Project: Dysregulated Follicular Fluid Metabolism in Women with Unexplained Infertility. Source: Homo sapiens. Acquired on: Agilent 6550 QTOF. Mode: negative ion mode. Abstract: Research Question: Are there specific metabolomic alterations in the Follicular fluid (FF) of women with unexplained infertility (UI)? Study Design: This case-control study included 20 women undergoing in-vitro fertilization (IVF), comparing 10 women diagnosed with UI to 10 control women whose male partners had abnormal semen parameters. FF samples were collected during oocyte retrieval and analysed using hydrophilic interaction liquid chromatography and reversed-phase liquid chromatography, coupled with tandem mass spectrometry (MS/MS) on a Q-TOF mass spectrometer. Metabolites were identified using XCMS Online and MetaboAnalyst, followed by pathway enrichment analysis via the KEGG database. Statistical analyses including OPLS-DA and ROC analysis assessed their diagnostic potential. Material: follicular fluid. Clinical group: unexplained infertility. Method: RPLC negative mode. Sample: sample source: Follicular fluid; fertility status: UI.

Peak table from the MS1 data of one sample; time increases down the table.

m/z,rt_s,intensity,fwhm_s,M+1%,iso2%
357.2140,526,4.1e3,31,-,-
609.3156,526,2.0e3,17,-,-
766.5512,529,5.3e3,31,45,-
792.5655,529,5.0e3,28,48,-
333.2151,529,3.2e3,20,-,-
225.2183,529,3.0e3,28,-,-
677.0128,529,3.0e3,112,-,-
342.2594,529,2.3e3,24,-,-
569.2656,529,2.0e3,31,-,-
455.2791,529,1.5e3,21,-,-
503.2893,533,4.5e3,24,-,-
277.2126,533,4.0e3,31,-,-
561.2535,533,2.1e3,20,-,-
437.2261,533,1.9e3,27,-,-
433.2843,533,1.5e3,13,-,-
312.2500,536,2.4e3,21,-,-
409.2313,539,2.9e3,38,-,-
908.6277,539,2.5e3,17,-,-
818.5813,543,5.5e3,27,48,-
665.0131,543,3.3e3,112,-,-
438.2920,543,3.2e3,20,-,-
675.0117,543,2.9e3,128,-,-
361.2356,543,2.5e3,18,-,-
285.2387,543,2.1e3,17,-,-
386.2328,547,5.6e3,34,-,-
359.2299,547,5.5e3,31,-,-
774.5562,547,4.0e3,24,49,-
691.0143,547,2.6e3,118,-,-
931.6041,547,2.2e3,20,-,-
432.9965,547,2.0e3,34,-,-
759.0225,547,1.8e3,45,-,-
371.2539,550,5.2e3,24,-,-
798.5558,550,3.1e3,21,-,-
697.0125,550,2.8e3,120,-,-
868.5937,550,2.7e3,18,-,-
435.2470,550,2.2e3,38,-,-
643.2803,554,3.6e3,41,-,-
410.2341,554,3.0e3,41,-,-
377.2645,554,2.4e3,24,-,-
832.5093,557,6.2e3,27,43,-
822.5506,557,5.1e3,24,60,-
534.9442,557,4.4e3,48,-,-
794.5825,557,4.2e3,24,-,-
936.6574,557,3.6e3,24,-,-
669.0088,557,3.4e3,160,-,-
999.6264,557,3.1e3,58,-,-
683.0151,557,3.1e3,80,-,-
655.0086,557,3.0e3,122,-,-
625.0053,557,2.8e3,54,-,-
398.2056,557,2.6e3,78,-,-
378.2955,557,2.6e3,17,-,-
440.0692,557,2.5e3,21,-,-
788.5028,557,2.4e3,13,-,-
723.0189,557,2.2e3,82,-,-
455.3654,560,6.4e3,23,-,-
409.2903,560,4.5e3,34,-,-
505.3452,560,4.4e3,38,-,-
363.2054,560,3.7e3,27,-,-
634.3270,560,3.6e3,24,-,-
409.2375,560,3.3e3,13,-,-
701.0130,560,3.2e3,111,-,-
687.0082,560,3.2e3,68,-,-
580.9997,560,2.9e3,124,-,-
820.5960,560,2.9e3,13,-,-
729.0172,560,2.9e3,99,-,-
711.0142,560,2.8e3,104,-,-
695.0137,560,2.7e3,111,-,-
824.5694,560,2.6e3,17,-,-
715.0168,560,2.6e3,97,-,-
733.0148,560,2.5e3,110,-,-
725.0190,560,2.5e3,97,-,-
408.9924,560,2.3e3,55,-,-
739.0216,560,2.3e3,69,-,-
741.0208,560,2.2e3,62,-,-
721.0207,560,2.2e3,65,-,-
846.5234,564,5.9e3,27,52,-
614.2689,564,5.0e3,17,-,-
624.2976,564,4.8e3,27,-,-
335.2308,564,4.7e3,27,-,-
102.9542,564,3.5e3,60,-,-
418.0658,564,3.5e3,14,-,-
513.0031,564,3.2e3,97,-,-
497.2895,564,2.9e3,35,-,-
681.0095,564,2.9e3,124,-,-
689.0166,564,2.7e3,80,-,-
571.2828,564,2.6e3,34,-,-
709.0203,564,2.6e3,68,-,-
727.0151,564,2.6e3,118,-,-
719.0139,564,2.6e3,108,-,-
707.0172,564,2.4e3,101,-,-
699.0083,564,2.2e3,34,-,-
775.0232,564,2.2e3,51,-,-
414.9922,564,2.1e3,41,-,-
435.3064,567,5.9e3,51,-,-
457.3457,567,5.5e3,24,-,-
479.3310,567,5.4e3,38,-,-
416.0689,567,4.4e3,17,-,-
388.2482,567,4.1e3,38,-,-
536.9424,567,3.4e3,44,-,-
362.2344,567,3.2e3,37,-,-
425.3218,567,3.2e3,20,-,-
550.3458,567,3.0e3,24,-,-
475.2561,567,2.9e3,14,-,-
735.0204,567,2.2e3,64,-,-
765.0228,567,2.1e3,65,-,-
442.0835,570,6.3e3,21,-,-
354.2963,570,4.7e3,23,-,-
365.2193,570,4.2e3,20,-,-
381.2753,570,4.2e3,17,-,-
538.2633,570,3.4e3,13,-,-
441.3492,570,3.4e3,27,-,-
499.3103,570,2.4e3,17,-,-
302.9846,570,2.2e3,24,-,-
351.2848,574,4.4e3,24,-,-
417.3066,574,4.2e3,21,-,-
380.3120,574,3.6e3,17,-,-
390.2650,574,3.1e3,31,-,-
645.2953,574,2.6e3,31,-,-
557.0052,574,2.4e3,37,-,-
524.9996,574,2.2e3,24,-,-
368.3120,577,5.1e3,21,-,-
327.2847,577,4.8e3,34,-,-
313.2339,577,3.4e3,27,-,-
852.6008,577,2.9e3,25,-,-
469.3480,577,2.7e3,17,-,-
739.0108,577,2.5e3,37,-,-
440.3399,584,5.0e3,24,-,-
377.2896,584,4.1e3,17,-,-
425.2550,584,3.9e3,34,-,-
402.2956,584,3.5e3,38,-,-
987.6745,584,3.4e3,14,-,-
407.3111,584,2.9e3,14,-,-
410.9925,584,2.1e3,51,-,-
986.6935,588,2.7e3,18,-,-
486.3786,588,2.7e3,18,-,-
442.9965,588,2.5e3,38,-,-
315.2493,588,2.5e3,34,-,-
755.0200,588,2.4e3,75,-,-
415.2210,591,5.0e3,37,-,-
687.2552,591,4.9e3,41,-,-
721.3227,591,3.8e3,14,-,-
988.7012,591,3.0e3,29,-,-
402.9948,591,2.5e3,50,-,-
705.0159,591,2.4e3,108,-,-
731.0154,591,2.4e3,98,-,-
737.0120,591,2.3e3,41,-,-
741.0088,591,2.1e3,17,-,-
463.2200,595,5.5e3,39,-,-
990.7214,595,4.0e3,16,-,-
555.4174,595,3.2e3,19,-,-
390.9926,595,2.8e3,111,-,-
272.9936,595,2.6e3,35,-,-
501.3296,595,2.6e3,21,-,-
493.2953,598,6.2e3,24,-,-
435.2060,598,6.1e3,32,-,-
455.3260,598,5.7e3,22,-,-
407.3469,598,5.3e3,32,-,-
553.4032,598,5.2e3,43,-,-
487.3349,598,4.6e3,43,-,-
531.0017,598,3.9e3,66,-,-
996.7063,598,3.8e3,22,-,-
676.2559,598,3.6e3,13,-,-
526.3303,598,3.1e3,12,-,-
795.0161,598,2.7e3,27,-,-
300.9914,598,2.6e3,57,-,-
779.0130,598,2.6e3,27,-,-
458.9985,598,2.6e3,46,-,-
715.0090,598,2.4e3,27,-,-
483.3074,601,6.3e3,22,-,-
499.3823,601,5.6e3,16,-,-
518.1156,601,4.9e3,22,-,-
367.2266,601,4.7e3,19,-,-
434.3406,601,4.7e3,12,-,-
520.1170,601,4.6e3,19,-,-
309.2753,601,3.8e3,19,-,-
192.9866,601,3.5e3,114,-,-
298.9912,601,3.5e3,104,-,-
940.6546,601,3.3e3,12,-,-
290.9829,601,3.1e3,104,-,-
400.9953,601,3.0e3,132,-,-
435.2454,601,2.9e3,23,-,-
153.8656,601,2.8e3,55,-,-
296.9928,601,2.8e3,128,-,-
600.3057,601,2.7e3,16,-,-
819.0146,601,2.4e3,20,-,-
427.3161,604,6.1e3,19,-,-
353.2091,604,4.8e3,39,-,-
254.9846,604,4.3e3,111,-,-
546.3417,604,4.1e3,22,-,-
180.9870,604,3.8e3,97,-,-
403.3517,604,3.5e3,19,-,-
513.3495,604,3.4e3,18,-,-
574.3420,604,3.2e3,15,-,-
356.9924,604,3.1e3,118,-,-
308.9932,604,3.0e3,118,-,-
428.9950,604,3.0e3,80,-,-
278.9853,604,2.9e3,67,-,-
318.9900,604,2.9e3,170,-,-
972.7133,604,2.9e3,12,-,-
436.9971,604,2.7e3,101,-,-
446.9956,604,2.5e3,97,-,-
461.0004,604,2.5e3,16,-,-
515.0010,604,2.4e3,64,-,-
419.3451,607,5.1e3,29,-,-
341.2649,607,5.0e3,16,-,-
583.4506,607,3.9e3,22,-,-
542.8402,607,3.8e3,15,-,-
529.3551,607,3.7e3,16,-,-
264.9873,607,3.7e3,259,-,-
324.9909,607,3.6e3,115,-,-
354.9915,607,3.5e3,118,-,-
480.9995,607,3.4e3,87,-,-
592.2947,607,3.3e3,22,-,-
286.9910,607,3.2e3,111,-,-
282.9783,607,3.0e3,22,-,-
314.9864,607,3.0e3,107,-,-
595.0083,607,2.9e3,22,-,-
220.9813,607,2.9e3,287,-,-
559.0033,607,2.8e3,32,-,-
230.9836,607,2.7e3,121,-,-
280.9878,607,2.6e3,91,-,-
452.9934,607,2.6e3,110,-,-
388.9935,607,2.6e3,36,-,-
218.9859,607,2.5e3,81,-,-
338.9942,607,2.5e3,91,-,-
394.9941,607,2.5e3,111,-,-
468.9972,607,2.3e3,84,-,-
266.9836,610,5.4e3,282,-,-
116.9931,610,5.4e3,111,-,-
421.2836,610,5.1e3,16,-,-
216.9868,610,4.5e3,104,-,-
417.2341,610,4.2e3,25,-,-
204.9869,610,4.2e3,110,-,-
304.9869,610,3.9e3,122,-,-
381.2391,610,3.8e3,29,-,-
340.9919,610,3.4e3,108,-,-
198.8049,610,3.3e3,32,-,-
430.9971,610,3.1e3,87,-,-
302.9870,610,3.1e3,81,-,-
336.9910,610,3.0e3,80,-,-
541.0025,610,3.0e3,90,-,-
422.9968,610,3.0e3,108,-,-
246.9958,610,2.9e3,84,-,-
224.0606,610,2.8e3,104,-,-
456.9980,610,2.7e3,42,-,-
392.9918,610,2.7e3,81,-,-
476.9993,610,2.7e3,77,-,-
154.9897,610,2.6e3,64,-,-
537.0031,610,2.6e3,70,-,-
593.0033,610,2.5e3,40,-,-
694.9950,610,2.4e3,22,-,-
759.0123,610,2.2e3,46,-,-
607.4498,613,6.4e3,29,49,-
653.4355,613,4.9e3,23,-,-
361.3054,613,4.6e3,13,-,-
679.4502,613,4.5e3,13,-,-
667.5073,613,4.3e3,13,-,-
330.9849,613,3.6e3,49,-,-
448.9976,613,3.5e3,118,-,-
248.9911,613,3.4e3,107,-,-
170.9850,613,3.0e3,110,-,-
352.9882,613,2.9e3,81,-,-
310.9907,613,2.9e3,67,-,-
424.9941,613,2.9e3,132,-,-
276.9893,613,2.8e3,47,-,-
627.0103,613,2.6e3,58,-,-
525.0013,613,2.6e3,46,-,-
543.0041,613,2.6e3,16,-,-
382.9971,613,2.5e3,22,-,-
487.0004,613,2.5e3,23,-,-
965.0180,613,2.5e3,17,-,-
224.9933,613,2.3e3,18,-,-
437.3923,616,5.4e3,17,-,-
629.4475,616,5.0e3,26,-,-
242.9840,616,4.9e3,121,-,-
613.4952,616,4.5e3,17,-,-
295.2233,616,4.3e3,23,-,-
669.5218,616,4.0e3,13,-,-
387.3198,616,3.9e3,13,-,-
552.3032,616,3.7e3,13,-,-
651.4254,616,3.6e3,13,-,-
228.9875,616,3.4e3,115,-,-
196.8076,616,3.1e3,29,-,-
236.9909,616,2.9e3,83,-,-
474.9985,616,2.8e3,59,-,-
603.4282,616,2.8e3,13,-,-
406.9930,616,2.7e3,115,-,-
465.3876,620,4.0e3,20,-,-
439.4085,620,3.7e3,14,-,-
292.9827,620,3.2e3,45,-,-
681.4630,623,3.5e3,37,-,-
344.9909,623,2.1e3,34,-,-
599.4602,630,4.5e3,19,-,-
624.4842,630,4.2e3,13,-,-
627.4148,630,3.2e3,16,-,-
683.4611,630,2.4e3,19,-,-
467.4025,630,2.3e3,13,-,-
657.0073,630,2.0e3,23,-,-
178.9904,630,2.0e3,45,-,-
701.0115,630,1.8e3,41,-,-
713.0063,630,1.7e3,38,-,-
586.3691,633,6.1e3,16,-,-
587.3694,633,6.1e3,16,-,-
631.3790,633,5.8e3,16,-,-
600.4845,633,5.4e3,16,-,-
158.8435,633,5.1e3,42,-,-
629.3827,633,5.1e3,26,-,-
483.2843,633,3.5e3,38,-,-
691.4795,633,3.0e3,19,-,-
548.1790,633,2.9e3,13,-,-
166.8304,633,2.7e3,16,-,-
282.9778,633,2.2e3,42,-,-
655.0057,633,2.1e3,45,-,-
456.9945,633,2.1e3,28,-,-
585.0013,633,1.9e3,51,-,-
677.0092,633,1.9e3,55,-,-
751.5220,636,4.8e3,17,-,-
262.0339,636,4.5e3,23,-,-
217.0304,636,4.3e3,20,-,-
383.3482,636,3.6e3,21,-,-
263.0305,636,3.5e3,20,-,-
666.0497,636,3.5e3,25,-,-
601.4710,636,3.1e3,20,-,-
551.0007,636,2.4e3,34,-,-
460.9957,636,2.1e3,58,-,-
328.9900,636,2.1e3,20,-,-
542.9992,636,2.1e3,35,-,-
667.0310,640,2.6e3,31,-,-
154.8953,640,2.6e3,41,-,-
577.0095,640,2.5e3,28,-,-
428.9920,640,2.3e3,31,-,-
458.9966,640,1.8e3,17,-,-
146.8637,643,3.9e3,45,-,-
174.9526,643,3.1e3,55,-,-
298.9882,643,2.8e3,31,-,-
382.9955,643,2.4e3,18,-,-
326.9886,643,2.3e3,18,-,-
695.0081,643,2.1e3,17,-,-
446.9952,643,2.0e3,14,-,-
951.5653,647,4.8e3,21,73,-
567.3440,647,4.6e3,18,-,-
144.8666,647,4.1e3,45,-,-
810.5264,647,3.2e3,15,-,-
452.2724,647,2.3e3,15,-,-
598.4828,651,4.9e3,18,-,-
808.5182,651,3.1e3,22,-,-
451.3206,651,2.4e3,22,-,-
798.5170,654,5.7e3,15,72,-
815.5254,654,4.3e3,18,-,-
757.5467,654,4.2e3,28,55,-
695.4802,654,3.7e3,18,-,-
713.5436,657,4.1e3,35,-,-
626.5185,657,3.6e3,14,-,-
652.5348,657,3.5e3,13,-,-
609.5491,657,2.3e3,13,-,-
697.4889,657,2.3e3,17,-,-
860.6264,661,6.3e3,20,-,-
677.4921,661,5.8e3,24,-,-
703.5037,661,4.6e3,17,-,-
661.4313,661,3.4e3,17,-,-
479.3477,661,3.4e3,20,-,-
491.3160,661,3.3e3,17,-,-
474.3562,661,2.8e3,17,-,-
495.3119,661,2.5e3,14,-,-
874.5487,661,2.2e3,31,-,-
864.5268,661,1.7e3,13,-,-
479.3138,665,6.1e3,20,-,-
716.5833,665,5.0e3,17,47,-
874.4824,665,1.4e3,20,-,-
640.5699,668,5.3e3,17,-,-
760.5104,668,4.3e3,35,-,-
679.5000,668,4.1e3,13,-,-
690.5011,668,3.7e3,17,-,-
631.4932,672,5.0e3,17,-,-
718.6003,672,4.9e3,13,47,-
615.5729,672,3.8e3,13,-,-
633.4971,672,2.0e3,17,-,-
872.6648,672,1.3e3,13,-,-
782.4944,674,4.9e3,13,-,-
697.5967,674,3.6e3,13,-,-
856.6741,674,3.1e3,13,-,-
728.6229,674,2.3e3,23,-,-
708.5945,674,2.2e3,17,-,-
894.5416,674,1.3e3,20,-,-
772.6381,678,2.5e3,14,-,-
703.5300,678,2.2e3,14,-,-
907.5241,678,1.7e3,19,-,-
808.6794,681,4.4e3,16,-,-
702.5367,681,4.3e3,24,-,-
806.6663,681,4.1e3,16,-,-
799.5487,681,3.6e3,27,-,-
876.5644,681,2.9e3,41,63,-
713.6311,681,2.6e3,19,-,-
784.5375,686,4.1e3,29,49,-
949.7076,690,2.7e3,21,-,-
916.7753,694,5.8e3,16,-,-
864.7393,694,5.7e3,17,-,-
715.5656,694,3.4e3,49,-,-
899.5577,694,3.2e3,25,58,-
948.6983,694,2.3e3,21,-,-
